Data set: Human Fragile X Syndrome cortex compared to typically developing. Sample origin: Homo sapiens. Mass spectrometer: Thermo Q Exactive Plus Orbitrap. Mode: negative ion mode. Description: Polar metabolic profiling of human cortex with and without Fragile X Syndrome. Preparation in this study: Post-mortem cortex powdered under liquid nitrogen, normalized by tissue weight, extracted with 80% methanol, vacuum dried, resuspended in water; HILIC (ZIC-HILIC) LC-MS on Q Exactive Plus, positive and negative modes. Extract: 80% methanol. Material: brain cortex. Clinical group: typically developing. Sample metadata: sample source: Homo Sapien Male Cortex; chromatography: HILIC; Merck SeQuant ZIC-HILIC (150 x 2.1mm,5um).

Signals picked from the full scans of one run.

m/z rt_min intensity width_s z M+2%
487.132 4.90 6.8e5 14 1 -
102.055 4.90 5.1e5 6 - -
425.121 4.90 4.8e5 14 1 4
417.163 4.90 4.0e5 22 - -
90.026 4.92 6.0e5 6 - -
94.979 4.95 1.2e6 29 - -
89.023 4.97 2.5e7 9 - -
178.017 5.00 2.1e6 21 1 4
93.033 5.00 1.4e6 147 - -
341.080 5.00 1.5e6 13 1 3
340.084 5.00 3.8e5 14 - -
76.969 5.02 4.3e5 16 - -
253.131 5.02 3.5e5 44 - -
160.061 5.04 4.2e5 38 - -
112.050 5.07 1.9e6 9 - -
92.024 5.07 1.2e6 9 - -
379.101 5.09 1.3e6 13 1 3
103.039 5.09 5.9e5 56 - -
89.023 5.11 1.2e8 10 - -
157.012 5.19 7.6e5 18 - -
131.090 5.19 5.5e5 11 - -
89.019 5.21 4.4e5 8 - -
89.014 5.21 3.3e5 6 - -
135.030 5.23 4.1e7 21 1 -
130.086 5.23 1.2e7 11 - -
189.057 5.23 8.1e6 20 1 2
293.052 5.23 2.4e6 20 1 1
188.060 5.23 2.2e6 18 1 24
92.024 5.23 1.8e6 6 1 -
203.103 5.23 1.0e6 40 - -
136.027 5.23 6.7e5 21 - -
329.037 5.23 4.2e5 18 - -
112.050 5.26 1.6e6 7 - -
91.039 5.26 9.2e5 20 - -
128.034 5.26 6.4e5 17 - -
244.130 5.26 4.4e5 68 - -
71.012 5.26 4.1e5 13 - -
89.023 5.28 1.8e8 7 - -
131.090 5.33 1.2e6 28 - -
71.012 5.33 5.3e5 11 - -
89.031 5.33 4.8e5 13 - -
89.023 5.37 2.5e8 8 1 1
130.086 5.37 1.7e7 30 - -
270.976 5.37 1.8e6 22 - -
87.008 5.37 1.1e6 21 - -
102.055 5.37 5.2e5 43 - -
288.986 5.38 1.0e6 20 - -
192.997 5.40 4.9e5 26 - -
187.041 5.42 5.9e7 21 1 1
186.045 5.42 1.5e7 20 1 26
221.012 5.42 9.2e5 19 1 4
88.996 5.42 6.1e5 20 - -
269.979 5.42 5.1e5 22 - -
115.020 5.42 4.8e5 21 - -
106.040 5.44 1.9e6 10 - -
109.040 5.44 4.1e5 10 - -
89.023 5.47 2.3e8 9 1 -
365.091 5.52 3.6e5 16 1 2
166.053 5.54 7.5e5 37 - -
112.050 5.56 1.5e6 7 - -
89.023 5.61 8.0e7 7 - -
196.072 5.61 4.7e5 34 - -
208.072 5.61 3.9e5 26 1 -
148.043 5.63 6.1e5 9 - -
217.083 5.66 4.4e6 34 1 1
129.038 5.71 1.1e6 17 1 -
107.035 5.71 5.2e5 6 - -
89.023 5.73 3.6e7 7 - -
396.116 5.73 4.7e5 23 - -
176.056 5.73 3.5e5 23 - -
267.074 5.73 2.2e7 22 1 -
135.030 5.75 6.0e6 19 - -
535.155 5.75 8.0e5 19 1 6
557.137 5.75 4.0e5 25 1 5
88.039 5.75 3.8e5 6 - -
116.071 5.75 3.6e5 37 - -
128.034 5.78 2.0e7 27 1 -
157.122 5.80 8.9e5 67 - -
76.969 5.80 5.4e5 6 - -
89.023 5.82 3.8e7 7 1 -
187.041 5.82 6.5e6 6 - -
112.050 5.82 1.8e6 10 - -
148.043 5.87 1.9e6 19 1 -
882.871 5.90 2.8e6 19 1 5
948.918 5.90 6.7e5 23 1 7
76.969 5.90 6.1e5 9 - -
142.998 5.90 5.4e5 14 - -
102.055 5.90 4.3e5 6 - -
203.082 5.92 3.6e6 20 1 -
320.062 5.95 3.3e5 14 1 -
89.023 5.97 2.6e7 9 - -
102.055 5.97 5.2e5 7 - -
249.055 5.99 4.4e5 22 1 6
94.979 6.02 2.0e6 44 - -
819.875 6.02 1.7e6 29 1 -
166.053 6.02 6.3e5 10 - -
124.990 6.04 8.4e5 6 - -
129.018 6.04 4.4e5 9 - -
159.077 6.04 3.7e5 25 - -
384.061 6.07 4.4e5 16 - -
